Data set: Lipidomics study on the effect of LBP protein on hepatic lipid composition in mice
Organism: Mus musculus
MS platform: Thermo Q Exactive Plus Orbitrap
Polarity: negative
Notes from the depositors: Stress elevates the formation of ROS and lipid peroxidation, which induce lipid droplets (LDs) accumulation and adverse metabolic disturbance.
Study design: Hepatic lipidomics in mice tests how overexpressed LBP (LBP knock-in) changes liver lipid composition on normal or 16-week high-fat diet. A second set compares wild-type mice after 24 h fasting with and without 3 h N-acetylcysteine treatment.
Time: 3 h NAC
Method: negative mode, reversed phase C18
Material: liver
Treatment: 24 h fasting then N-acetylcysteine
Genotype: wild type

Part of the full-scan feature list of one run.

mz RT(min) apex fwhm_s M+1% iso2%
207.142 8.02 1.2e5 7 - -
604.494 8.02 1.1e5 6 - -
1553.076 8.02 9.6e4 8 - -
826.468 8.05 4.9e5 8 - -
778.569 8.05 4.6e5 7 58 -
1530.053 8.05 2.0e5 6 89 -
1677.113 8.05 1.3e5 5 - -
910.521 8.05 8.7e4 5 - -
1189.756 8.07 5.4e5 6 78 -
962.537 8.07 1.8e5 11 41 -
880.532 8.07 1.2e5 8 - -
227.129 8.07 1.2e5 15 - -
839.505 8.07 9.2e4 7 - -
808.551 8.07 7.2e4 8 - -
241.181 8.07 6.7e4 17 - -
961.605 8.09 9.6e5 5 74 29
969.611 8.09 8.3e5 5 72 -
1237.777 8.09 6.2e5 5 79 38
733.481 8.09 4.8e5 12 53 14
1227.748 8.09 3.5e5 7 96 81
870.589 8.09 3.1e5 12 - -
1305.766 8.09 2.6e5 5 61 -
939.525 8.09 1.8e5 7 49 -
816.481 8.09 1.4e5 8 - -
1351.755 8.09 1.4e5 4 - -
217.884 8.09 9.1e4 6 - -
876.577 8.11 1.1e6 7 - -
714.499 8.11 2.8e5 11 19 -
843.541 8.11 2.7e5 8 51 -
1254.767 8.11 1.9e5 6 - -
540.331 8.11 8.0e4 8 - -
830.496 8.14 6.2e5 7 40 19
860.582 8.14 3.8e5 7 41 -
926.593 8.14 3.1e5 7 65 -
878.584 8.14 2.0e5 8 - -
744.498 8.14 1.6e5 12 - -
841.520 8.14 1.4e5 10 - -
898.483 8.14 1.0e5 7 - -
291.041 8.14 6.7e4 10 - -
1398.811 8.16 4.7e5 8 77 46
808.512 8.16 3.9e5 26 49 29
897.550 8.16 2.7e5 8 50 -
759.498 8.16 1.8e5 12 - -
785.552 8.16 1.2e5 7 - -
491.341 8.18 5.3e5 6 46 -
804.481 8.18 3.6e5 7 42 -
1518.053 8.18 2.2e5 7 100 44
774.506 8.21 1.2e6 5 51 19
200.136 8.21 7.6e5 7 - -
869.552 8.21 6.9e5 8 49 -
1556.090 8.21 6.6e5 6 98 -
200.387 8.21 3.7e5 7 - -
200.142 8.21 3.3e5 7 - -
741.526 8.21 1.8e5 6 - -
200.393 8.21 1.8e5 6 - -
216.997 8.21 1.5e5 210 - -
1068.670 8.21 1.4e5 6 - -
936.522 8.21 1.4e5 6 - -
1583.107 8.21 1.4e5 7 - -
267.197 8.21 7.1e4 8 - -
1544.087 8.23 2.5e5 4 129 -
784.550 8.23 2.0e5 11 - -
754.504 8.23 1.5e5 6 - -
866.591 8.23 1.3e5 8 - -
1606.106 8.25 6.6e5 4 95 -
847.535 8.25 4.1e5 4 - -
806.536 8.25 2.2e5 5 - -
782.535 8.27 2.7e5 8 - -
851.013 8.30 7.4e5 6 - -
840.532 8.30 5.5e5 9 - -
893.569 8.30 4.0e5 10 - -
213.393 8.30 2.0e5 6 - -
842.532 8.30 1.7e5 6 - -
1632.115 8.32 2.3e5 5 - -
747.498 8.34 5.9e5 9 - -
919.551 8.36 8.2e5 10 - -
1544.069 8.36 5.0e5 4 - -
867.552 8.36 2.3e5 19 - -
1450.133 8.40 1.1e6 5 69 -
219.144 8.42 8.2e5 8 - -
223.638 8.42 7.8e5 5 - -
841.545 8.42 6.5e5 12 - -
1709.158 8.42 5.5e5 4 - -
219.395 8.42 4.7e5 7 - -
737.537 8.42 4.0e5 8 - -
223.889 8.42 4.0e5 5 - -
223.644 8.42 3.3e5 5 - -
219.151 8.42 3.1e5 8 - -
515.278 8.42 2.3e5 8 - -
219.401 8.42 2.2e5 11 - -
255.233 8.42 1.5e5 13 - -
844.550 8.45 9.3e5 7 51 -
950.577 8.45 8.6e5 7 60 -
869.585 8.45 8.5e5 5 51 -
924.562 8.45 8.2e5 12 - -
797.534 8.45 8.1e5 8 - -
624.522 8.45 7.8e5 5 36 -
694.482 8.45 5.0e5 5 - -
883.535 8.45 4.7e5 7 - -
859.532 8.45 4.5e5 8 - -
616.499 8.45 4.4e5 7 - -
806.497 8.45 4.3e5 10 - -
235.926 8.45 4.3e5 8 - -
796.516 8.45 4.1e5 11 - -
675.520 8.45 3.7e5 5 - -
674.513 8.45 3.0e5 7 - -
271.228 8.45 2.9e5 15 - -
833.518 8.45 2.7e5 10 - -
559.228 8.45 1.8e5 5 - -
865.502 8.45 1.7e5 8 - -
530.353 8.47 8.8e5 7 - -
735.497 8.47 8.5e5 7 - -
208.065 8.47 8.4e5 7 - -
563.229 8.47 7.4e5 8 37 44
480.309 8.47 7.2e5 5 26 -
836.582 8.47 7.1e5 7 - -
524.279 8.47 5.9e5 7 - -
769.502 8.47 5.8e5 7 - -
561.228 8.47 5.0e5 7 - -
383.353 8.47 5.0e5 8 - -
249.978 8.47 4.9e5 10 - -
452.279 8.47 4.7e5 7 - -
206.972 8.47 4.7e5 12 - -
377.273 8.47 4.6e5 7 - -
868.551 8.47 4.3e5 9 - -
560.229 8.47 3.9e5 7 - -
806.535 8.47 3.8e5 9 70 -
562.230 8.47 3.8e5 7 - -
857.519 8.47 3.7e5 5 - -
500.279 8.47 3.4e5 8 - -
780.518 8.47 3.3e5 5 - -
808.514 8.47 3.1e5 13 - -
809.518 8.47 3.0e5 7 - -
295.228 8.47 2.7e5 5 - -
279.233 8.47 2.6e5 12 - -
475.360 8.47 2.5e5 5 - -
486.279 8.49 7.9e5 10 24 -
864.539 8.49 6.2e5 7 50 43
700.529 8.49 3.8e5 8 51 -
557.229 8.49 3.7e5 7 - -
804.557 8.49 3.4e5 7 - -
795.518 8.49 2.8e5 8 - -
301.227 8.49 2.7e5 9 - -
545.347 8.49 1.8e5 8 - -
817.502 8.49 1.6e5 7 - -
823.550 8.51 1.0e6 9 - -
505.351 8.51 8.8e5 8 27 -
631.336 8.51 7.5e5 4 35 -
514.275 8.51 5.8e5 8 - -
858.525 8.51 4.6e5 5 - -
810.527 8.51 3.0e5 11 - -
691.539 8.51 2.1e5 7 - -
504.355 8.51 2.0e5 8 - -
215.129 8.51 1.8e5 11 - -
362.875 8.51 1.7e5 9 - -
825.565 8.54 8.3e5 7 - -
293.176 8.54 5.7e5 8 - -
732.498 8.56 7.3e5 5 - -
818.535 8.58 1.0e6 8 61 -
1632.119 8.60 6.2e5 5 84 -
685.483 8.63 4.9e5 5 - -
723.498 8.63 4.9e5 9 - -
231.931 8.67 9.7e5 14 - -
762.884 8.71 1.1e6 7 - -
1634.136 8.75 7.7e5 10 - -
721.503 8.75 5.8e5 6 - -
213.144 8.76 1.0e6 5 - -
213.395 8.76 5.7e5 4 - -
1611.140 8.80 1.1e6 9 - -
1506.087 8.80 4.1e5 4 - -
1644.115 8.81 7.1e5 6 - -
390.032 8.83 3.5e5 5 - -
896.565 8.85 1.1e6 6 74 -
802.975 8.85 8.9e5 9 - -
699.496 8.85 6.2e5 10 - -
845.567 8.85 4.9e5 10 - -
871.553 8.87 1.1e6 14 - -
802.129 8.87 6.4e5 6 - -
1568.091 8.87 4.2e5 6 110 -
860.583 8.89 5.3e5 4 - -
837.544 8.91 4.4e5 42 - -
202.633 8.91 2.5e5 27 - -
846.551 8.94 1.0e6 5 48 -
768.556 8.94 7.5e5 7 - -
207.395 8.94 7.2e5 7 - -
207.150 8.94 6.6e5 8 - -
752.526 8.94 4.8e5 7 - -
722.512 8.94 2.3e5 7 - -
202.638 8.94 1.6e5 16 - -
688.491 8.96 7.1e5 7 - -
207.401 8.96 3.1e5 7 - -
1502.021 8.98 5.8e5 7 100 -
1529.043 8.98 4.6e5 10 - -
793.557 8.98 3.0e5 13 - -
255.233 8.98 2.7e5 50 - -
838.433 9.00 3.8e5 7 - -
720.498 9.02 5.3e5 5 - -
747.566 9.02 4.9e5 13 - -
303.233 9.05 3.6e5 15 - -
1528.036 9.05 3.2e5 11 - -
313.238 9.05 2.7e5 55 - -
213.144 9.07 2.5e5 8 - -
1572.098 9.09 8.9e5 7 100 69
911.568 9.09 3.3e5 5 66 -
231.931 9.11 1.0e6 28 - -
786.529 9.13 1.1e6 25 45 -
896.566 9.13 8.2e5 5 36 -
1454.021 9.16 7.1e5 5 98 -
728.524 9.16 6.3e5 7 45 -
801.564 9.16 5.2e5 7 - -
736.550 9.16 4.3e5 5 - -
1499.087 9.18 1.0e6 5 47 -
715.586 9.18 8.7e5 7 - -
814.432 9.18 3.9e5 7 74 -
600.522 9.20 8.7e5 12 - -
1472.071 9.20 5.5e5 8 99 -
714.853 9.20 4.8e5 9 - -
1494.041 9.20 3.6e5 5 - -
574.533 9.20 3.5e5 5 - -
1526.042 9.20 2.9e5 5 - -
814.502 9.20 2.8e5 8 - -
1510.086 9.22 8.4e5 5 88 -
1492.040 9.22 6.7e5 4 - -
1239.009 9.22 3.5e5 5 - -
565.511 9.22 2.0e5 5 - -
871.570 9.24 4.8e5 6 54 -
210.144 9.24 4.0e5 5 - -
522.489 9.24 3.7e5 4 - -
908.565 9.24 3.3e5 8 - -
844.511 9.24 3.2e5 4 - -
1426.840 9.24 3.1e5 5 - -
279.233 9.24 3.1e5 76 - -
1561.104 9.24 2.3e5 8 - -
855.558 9.24 2.2e5 5 - -
210.395 9.24 2.1e5 5 - -
1456.038 9.26 1.0e6 8 87 45
558.466 9.26 9.6e5 5 36 -
585.485 9.26 7.6e5 5 31 -
636.482 9.26 7.5e5 5 - -
1536.099 9.26 5.5e5 5 77 -
1506.053 9.26 3.9e5 12 89 -
1488.041 9.26 3.4e5 6 97 -
682.473 9.26 3.0e5 5 - -
1515.059 9.26 2.6e5 5 - -
1525.104 9.26 2.2e5 8 - -
748.566 9.26 1.6e5 21 - -
1553.062 9.26 1.3e5 8 - -
1482.049 9.29 1.1e6 12 78 -
741.606 9.29 3.7e5 6 - -
840.452 9.29 2.7e5 5 - -
825.565 9.29 2.7e5 13 - -
265.148 9.29 2.3e5 22 - -
601.525 9.29 2.3e5 10 - -
1505.042 9.29 1.6e5 7 - -
851.629 9.31 4.6e5 7 59 -
746.578 9.31 3.0e5 5 - -
294.179 9.31 9.7e4 8 - -
203.146 9.33 1.9e5 5 - -
823.550 9.33 1.5e5 6 - -
598.506 9.35 8.2e5 7 34 -
786.567 9.35 8.0e5 7 43 -
824.547 9.35 2.1e5 37 - -
832.511 9.37 7.2e5 8 - -
799.549 9.37 6.7e5 9 65 -
754.533 9.37 3.2e5 9 - -
1478.875 9.37 2.8e5 5 - -
930.624 9.37 2.5e5 5 - -
764.442 9.37 2.5e5 5 - -
1530.055 9.37 2.2e5 8 - -
769.557 9.37 1.7e5 5 - -
897.567 9.37 1.6e5 8 - -
491.359 9.37 1.2e5 9 - -
299.259 9.37 1.0e5 10 - -
225.113 9.37 1.0e5 8 - -
884.566 9.39 6.4e5 4 - -
831.586 9.39 5.9e5 7 - -
762.565 9.39 4.9e5 5 39 -
764.605 9.39 2.6e5 8 - -
782.535 9.39 2.0e5 5 - -
798.546 9.42 6.3e5 5 - -
864.613 9.42 5.0e5 7 - -
204.144 9.42 4.0e5 4 - -
756.557 9.42 3.2e5 5 - -
1650.172 9.44 7.9e5 5 125 52
1598.117 9.44 7.5e5 8 106 58
1662.172 9.44 2.7e5 8 101 -
1688.186 9.46 5.2e5 5 104 61
1574.118 9.46 3.2e5 9 111 -
220.401 9.46 1.6e5 8 - -
213.649 9.46 1.3e5 5 - -
206.972 9.46 1.3e5 8 - -
868.563 9.48 6.1e5 8 46 53
952.594 9.48 3.3e5 10 - -
895.581 9.48 2.5e5 6 - -
1637.158 9.48 2.3e5 8 - -
269.212 9.48 2.2e5 49 - -
1645.129 9.48 1.6e5 6 - -
249.978 9.50 3.0e5 17 - -
921.599 9.50 2.2e5 9 - -
702.508 9.52 3.2e5 11 - -
216.997 9.52 2.0e5 36 - -
790.501 9.55 6.7e5 5 43 -
737.513 9.55 4.2e5 11 - -
297.243 9.55 1.8e5 38 - -
768.545 9.57 4.2e5 13 - -
813.544 9.57 3.1e5 13 - -
906.620 9.57 2.9e5 11 - -
836.582 9.57 2.9e5 5 - -
820.512 9.57 2.3e5 7 - -
816.515 9.57 1.7e5 5 - -
747.567 9.59 1.7e5 9 - -
1482.090 9.61 6.8e5 7 73 48
1457.078 9.61 4.7e5 5 - -
1609.190 9.64 3.8e5 5 117 -
772.529 9.66 5.6e5 8 - -
866.591 9.66 5.0e5 8 35 -
769.548 9.66 3.6e5 7 - -
582.511 9.68 6.9e5 7 - -
934.648 9.68 6.8e5 5 - -
1638.167 9.68 5.9e5 7 90 -
265.148 9.68 2.5e5 11 - -
842.593 9.70 1.0e6 7 68 29
838.560 9.70 6.9e5 12 - -
863.564 9.70 5.5e5 5 - -
301.217 9.70 4.2e5 12 - -
726.535 9.70 3.8e5 5 - -
201.401 9.73 1.0e6 8 - -
301.225 9.81 1.1e6 9 - -
855.673 9.81 1.1e6 5 - -
827.630 9.83 5.2e5 9 - -
205.410 9.83 2.9e5 8 - -
301.218 9.87 8.7e5 4 - -
599.501 9.90 8.7e5 7 - -
765.526 9.90 4.4e5 5 - -
650.497 9.92 1.1e6 8 - -
839.563 9.92 3.8e5 18 - -
744.557 9.94 3.3e5 12 - -
1591.171 9.96 5.8e5 9 - -
269.212 9.96 2.6e5 12 - -
830.162 10.01 9.4e5 11 - -
820.562 10.01 7.2e5 11 50 55
762.544 10.01 3.4e5 9 - -
404.047 10.01 3.3e5 5 - -
847.579 10.01 3.2e5 8 - -
233.154 10.01 3.1e5 12 - -
1590.166 10.03 6.1e5 9 - -
858.614 10.03 6.0e5 9 - -
738.509 10.05 9.2e5 8 - -
812.541 10.10 4.9e5 16 - -
886.557 10.10 3.3e5 7 - -
313.238 10.10 3.1e5 12 - -
1484.072 10.12 1.1e6 5 - -
781.561 10.12 5.2e5 5 - -
788.546 10.12 5.0e5 32 - -
864.616 10.16 1.1e6 9 80 -
1558.082 10.16 7.1e5 12 - -
301.221 10.20 1.1e6 20 - -
767.158 10.20 8.0e5 8 - -
303.233 10.20 5.4e5 9 - -
1556.062 10.20 3.6e5 10 - -
866.463 10.23 3.9e5 14 - -
866.624 10.25 1.1e6 9 54 -
1602.142 10.25 9.3e5 5 109 -
327.233 10.25 3.2e5 20 - -
574.497 10.29 8.9e5 5 - -
214.152 10.29 6.5e5 4 - -
601.517 10.29 6.2e5 5 - -
924.597 10.29 5.9e5 8 - -
652.513 10.29 4.6e5 5 - -
788.581 10.29 4.0e5 8 - -
740.523 10.29 2.5e5 26 - -
1540.129 10.31 3.1e5 5 - -
1555.152 10.34 8.2e5 8 44 -
1282.067 10.34 6.9e5 4 62 -
1543.092 10.34 5.0e5 6 - -
743.606 10.36 1.1e6 4 - -
743.464 10.36 1.1e6 5 - -
800.558 10.36 8.2e5 6 46 -
743.480 10.36 6.7e5 6 - -
742.910 10.36 6.5e5 6 - -
1462.123 10.36 5.6e5 5 85 -
1528.129 10.36 5.1e5 6 95 -
842.465 10.36 5.0e5 9 44 -
842.533 10.36 3.7e5 9 - -
1508.064 10.36 3.3e5 8 - -
242.176 10.36 1.3e5 9 - -
1494.091 10.38 1.1e6 5 103 -
1567.151 10.38 3.5e5 4 - -
279.233 10.38 3.1e5 35 - -
1548.104 10.38 2.8e5 4 - -
929.474 10.38 2.3e5 5 - -
765.527 10.38 2.3e5 22 - -
283.191 10.38 1.4e5 9 - -
841.647 10.40 7.7e5 5 - -
873.671 10.40 3.4e5 6 - -
818.530 10.40 2.2e5 5 - -
724.528 10.42 6.3e5 5 - -
1236.802 10.42 2.0e5 5 - -
789.550 10.42 1.9e5 18 - -
628.553 10.44 8.9e5 10 51 -
